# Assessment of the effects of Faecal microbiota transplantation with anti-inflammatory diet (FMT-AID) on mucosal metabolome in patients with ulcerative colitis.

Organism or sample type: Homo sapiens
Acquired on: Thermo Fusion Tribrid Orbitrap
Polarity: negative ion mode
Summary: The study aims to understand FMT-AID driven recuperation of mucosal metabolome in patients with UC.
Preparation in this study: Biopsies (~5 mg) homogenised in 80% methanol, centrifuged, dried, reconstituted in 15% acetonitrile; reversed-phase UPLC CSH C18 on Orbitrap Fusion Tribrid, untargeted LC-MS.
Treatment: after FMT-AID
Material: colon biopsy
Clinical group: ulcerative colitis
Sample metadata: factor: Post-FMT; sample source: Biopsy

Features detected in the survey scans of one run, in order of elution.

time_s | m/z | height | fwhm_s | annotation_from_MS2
562 | 646.1887 | 2.6e5 | 7 |
562 | 333.2073 | 2.4e5 | 9 |
562 | 173.1183 | 1.6e5 | 9 | C9H17O3-
562 | 269.1396 | 1.1e5 | 9 |
564 | 116.9283 | 1.1e6 | 110 |
564 | 309.1708 | 2.7e5 | 9 | C17H25O5-
565 | 353.2335 | 5.3e5 | 9 |
565 | 513.2454 | 2.0e5 | 7 |
565 | 429.2130 | 1.8e5 | 7 |
565 | 229.1446 | 1.1e5 | 7 |
567 | 367.2128 | 8.3e5 | 9 | C20H31O6-
569 | 420.2506 | 3.2e7 | 11 | C22H34N3O5-
569 | 374.2451 | 4.4e6 | 9 | C21H32N3O3-
571 | 297.1197 | 1.9e5 | 5 |
571 | 207.1391 | 1.4e5 | 9 | C13H19O2-
573 | 459.2025 | 3.0e5 | 7 |
574 | 309.1709 | 1.5e6 | 9 | C17H25O5-
574 | 668.4286 | 1.5e5 | 7 |
574 | 236.1055 | 1.3e5 | 7 |
576 | 293.1761 | 3.5e6 | 11 |
576 | 239.1290 | 3.0e5 | 9 | C13H19O4-
576 | 361.1634 | 1.9e5 | 7 |
578 | 130.9440 | 1.7e6 | 27 |
578 | 333.2073 | 7.0e5 | 9 |
578 | 506.1963 | 6.3e5 | 14 |
578 | 320.2233 | 2.1e5 | 7 | C19H30NO3-
580 | 243.1603 | 5.4e5 | 7 |
580 | 215.1289 | 1.3e5 | 11 |
580 | 569.3656 | 1.3e5 | 28 |
581 | 112.9854 | 1.2e6 | 82 |
581 | 187.1339 | 4.0e5 | 7 | C10H19O3-
581 | 379.2491 | 2.1e5 | 9 |
581 | 467.2651 | 1.1e5 | 5 |
583 | 395.2440 | 3.5e6 | 7 | C22H35O6-
583 | 100.9335 | 1.2e6 | 12 |
583 | 459.2025 | 4.6e5 | 7 |
583 | 431.2207 | 3.9e5 | 7 | C22H36ClO6-
583 | 345.2284 | 3.8e5 | 7 | C18H33O6-
583 | 393.2284 | 3.0e5 | 7 |
583 | 441.2494 | 2.9e5 | 7 | C23H37O8-
583 | 263.1654 | 1.9e5 | 7 |
583 | 449.1737 | 1.3e5 | 7 |
583 | 458.2397 | 1.3e5 | 7 |
583 | 270.2077 | 1.2e5 | 5 |
583 | 433.2178 | 1.1e5 | 7 |
585 | 568.3621 | 4.7e5 | 27 |
585 | 194.0822 | 3.0e5 | 7 |
585 | 328.2364 | 1.9e5 | 25 |
587 | 351.2178 | 5.4e5 | 7 | C20H31O5-
587 | 507.2716 | 2.1e5 | 9 |
587 | 498.2459 | 1.3e5 | 7 |
589 | 435.2502 | 1.6e7 | 9 | C23H35N2O6-
589 | 471.2268 | 7.8e5 | 7 | C23H36ClN2O6-
589 | 291.1604 | 3.1e5 | 9 | C17H23O4-
589 | 503.2376 | 2.8e5 | 9 | C24H36N2NaO8-
589 | 249.1497 | 1.2e5 | 7 |
592 | 91.0035 | 4.0e6 | 7 |
592 | 390.2400 | 3.0e6 | 7 | C21H32N3O4-
592 | 130.9441 | 1.3e6 | 12 |
592 | 433.2346 | 8.6e5 | 7 |
592 | 522.1914 | 1.8e5 | 7 |
592 | 267.1239 | 1.6e5 | 7 |
594 | 303.2331 | 3.0e6 | 21 |
594 | 327.2331 | 7.7e5 | 27 |
594 | 267.1140 | 3.9e5 | 9 | C16H15N2O2-
594 | 387.2866 | 1.5e5 | 7 |
596 | 335.2229 | 7.3e5 | 11 |
598 | 315.2541 | 1.9e5 | 11 |
598 | 475.1975 | 1.4e5 | 9 |
599 | 480.3096 | 1.9e6 | 23 |
599 | 266.1036 | 1.8e6 | 7 |
601 | 115.9205 | 1.4e6 | 52 |
601 | 100.9334 | 1.4e6 | 25 |
601 | 304.2365 | 6.4e5 | 21 |
601 | 311.2228 | 2.4e5 | 9 |
601 | 215.1653 | 1.1e5 | 9 | C12H23O3-
603 | 279.2331 | 1.1e5 | 20 |
605 | 91.0035 | 4.1e6 | 23 |
605 | 233.1548 | 1.2e6 | 9 |
605 | 277.1811 | 2.4e5 | 9 |
605 | 275.1654 | 1.6e5 | 7 |
605 | 347.1841 | 1.3e5 | 7 |
605 | 453.3335 | 1.2e5 | 7 |
606 | 279.1967 | 1.5e6 | 9 | FA 17:3;O, C17H28O3 [M-H]-
608 | 277.1447 | 1.4e5 | 9 |
610 | 343.2491 | 3.7e5 | 9 | C19H35O5-
610 | 453.2859 | 3.2e5 | 7 | C25H41O7-
610 | 407.2804 | 1.4e5 | 7 |
612 | 221.1548 | 1.7e5 | 7 |
614 | 281.2124 | 3.3e5 | 5 |
615 | 293.2124 | 4.1e5 | 7 |
615 | 599.3206 | 1.8e5 | 78 | LPI 18:0, C27H53O12P [M-H]-
617 | 451.3542 | 1.2e5 | 7 |
617 | 447.1345 | 1.1e5 | 89 |
619 | 91.0035 | 4.1e6 | 18 |
619 | 317.2123 | 8.5e5 | 7 |
621 | 297.1531 | 1.1e6 | 137 | C16H25O3S-
621 | 582.5106 | 1.7e5 | 30 | C35H68NO5-
621 | 269.2124 | 1.6e5 | 11 |
621 | 506.3253 | 1.5e5 | 14 |
621 | 391.2257 | 1.2e5 | 139 |
621 | 419.2570 | 1.1e5 | 130 |
624 | 100.9335 | 1.1e6 | 11 |
624 | 271.2281 | 6.0e5 | 9 | C16H31O3-
626 | 295.2281 | 1.0e7 | 7 | C18H31O3-
626 | 481.3647 | 1.2e6 | 7 |
626 | 250.1450 | 4.4e5 | 9 |
626 | 363.2154 | 3.5e5 | 7 | C19H32NaO5-
626 | 567.3109 | 2.2e5 | 7 |
626 | 471.3360 | 1.5e5 | 7 |
626 | 498.3550 | 1.3e5 | 7 |
628 | 293.2125 | 3.6e5 | 11 |
628 | 346.1448 | 2.0e5 | 9 |
628 | 307.2281 | 1.9e5 | 7 |
630 | 319.2280 | 1.0e7 | 9 |
630 | 317.2125 | 4.9e5 | 9 |
630 | 387.2153 | 3.1e5 | 9 |
630 | 371.2440 | 1.6e5 | 11 | C20H35O6-
630 | 301.2174 | 1.2e5 | 7 |
631 | 343.2279 | 7.2e5 | 9 |
631 | 276.1607 | 7.1e5 | 9 |
631 | 498.2628 | 2.0e5 | 14 | LPE 20:5, C25H42NO7P [M-H]-
631 | 375.2389 | 1.6e5 | 16 | C19H35O7-
633 | 512.2994 | 4.0e5 | 7 | LPC 14:0, C22H46NO7P [M+HCOO]-
633 | 329.2486 | 2.2e5 | 14 |
633 | 655.3605 | 1.4e5 | 7 | C36H51N2O9-
635 | 424.2471 | 2.2e5 | 7 |
635 | 417.2413 | 1.9e5 | 128 |
635 | 419.3015 | 1.8e5 | 11 |
635 | 417.2859 | 1.3e5 | 12 |
637 | 91.0035 | 4.2e6 | 30 |
637 | 297.2437 | 6.4e5 | 9 |
637 | 562.3152 | 1.8e5 | 7 | LPC 18:3, C26H48NO7P [M+HCOO]-
638 | 321.2437 | 1.3e6 | 9 |
638 | 437.2909 | 5.9e5 | 9 | C25H41O6-
638 | 391.2855 | 4.1e5 | 9 | C24H39O4-
638 | 347.1716 | 3.0e5 | 7 |
638 | 474.2627 | 1.8e5 | 11 | LPE 18:3, C23H42NO7P [M-H]-
640 | 345.2436 | 4.3e5 | 9 | C22H33O3-
642 | 538.3151 | 1.1e6 | 7 |
644 | 311.1688 | 3.2e6 | 130 | C17H27O3S-
644 | 450.2628 | 1.7e6 | 7 | LPE 16:1, C21H42NO7P [M-H]-
644 | 551.3855 | 3.0e5 | 7 | Antioxidant 1024, C34H52N2O4 [M-H]-
646 | 500.2785 | 3.9e6 | 9 |
646 | 524.2785 | 8.5e5 | 11 | LPE 22:6, C27H44NO7P [M-H]-
646 | 464.3147 | 5.7e5 | 14 | C23H47NO6P-
646 | 513.2753 | 2.2e5 | 119 | C23H47O8P2-
647 | 325.1844 | 3.5e6 | 125 | C18H29O3S-
647 | 339.2000 | 1.8e6 | 119 |
647 | 100.9334 | 1.7e6 | 64 |
647 | 265.1481 | 7.8e5 | 139 | C12H26O4S [M-H]-
647 | 298.1565 | 2.0e5 | 94 |
647 | 317.2124 | 1.7e5 | 9 | C20H29O3-
647 | 355.1584 | 1.3e5 | 12 |
647 | 305.2488 | 1.1e5 | 14 |
649 | 115.9205 | 1.5e6 | 41 |
649 | 333.2565 | 1.3e6 | 109 | C18H38O3P-
649 | 329.2487 | 3.3e5 | 12 |
649 | 526.3149 | 1.7e5 | 7 |
649 | 255.2331 | 1.5e5 | 16 |
649 | 447.3329 | 1.4e5 | 14 |
651 | 130.9440 | 1.6e6 | 21 |
651 | 347.2593 | 5.3e5 | 9 |
651 | 436.3434 | 3.6e5 | 9 |
651 | 323.2594 | 3.4e5 | 7 |
651 | 297.2437 | 2.5e5 | 12 |
651 | 438.2628 | 1.1e5 | 7 |
653 | 564.3308 | 3.7e6 | 9 | LPC 18:2, C26H50NO7P [M+HCOO]-
653 | 588.3309 | 3.6e5 | 7 | LPC 20:4, C28H50NO7P [M+HCOO]-
653 | 711.4232 | 1.3e5 | 11 |
655 | 299.2593 | 8.4e5 | 11 |
655 | 526.2941 | 6.2e5 | 9 | LPE 22:5, C27H46NO7P [M-H]-
656 | 476.2785 | 5.3e6 | 9 | LPE 18:2, C23H44NO7P [M-H]-
658 | 552.3310 | 1.2e5 | 9 |
660 | 249.1498 | 6.0e5 | 9 | C15H21O3-
660 | 464.2784 | 2.8e5 | 9 | LPE 17:1, C22H44NO7P [M-H]-
660 | 502.2941 | 2.6e5 | 9 | LPE 20:3, C25H46NO7P [M-H]-
663 | 91.0035 | 4.1e6 | 21 |
665 | 495.3094 | 1.9e6 | 14 |
665 | 608.3184 | 2.2e5 | 9 |
665 | 485.2816 | 1.7e5 | 18 |
667 | 540.3309 | 1.0e7 | 9 |
667 | 530.3022 | 1.1e5 | 14 |
669 | 452.2785 | 9.7e6 | 9 | LPE 16:0, C21H44NO7P [M-H]-
671 | 520.2659 | 1.1e5 | 11 |
672 | 91.0035 | 4.0e6 | 7 |
672 | 460.2834 | 3.2e5 | 9 |
674 | 528.3097 | 3.1e5 | 9 | LPE 22:4, C27H48NO7P [M-H]-
674 | 281.2488 | 1.9e5 | 14 |
674 | 701.4274 | 1.7e5 | 7 | C40H61O10-
674 | 655.4221 | 1.6e5 | 7 | C39H59O8-
676 | 634.3342 | 1.1e5 | 11 | C28H54NNaO11P-
678 | 566.3465 | 5.0e6 | 11 | LPC 18:1, C26H52NO7P [M+HCOO]-
678 | 695.4279 | 9.5e5 | 9 | Antioxidant 697, C40H60N2O8 [M-H]-
679 | 478.2942 | 1.4e7 | 9 |
679 | 91.0035 | 4.0e6 | 14 |
681 | 546.2816 | 2.1e5 | 11 |
681 | 693.4125 | 1.8e5 | 9 | C40H57N2O8-
683 | 747.5664 | 1.4e5 | 39 |
685 | 130.9441 | 1.0e6 | 7 |
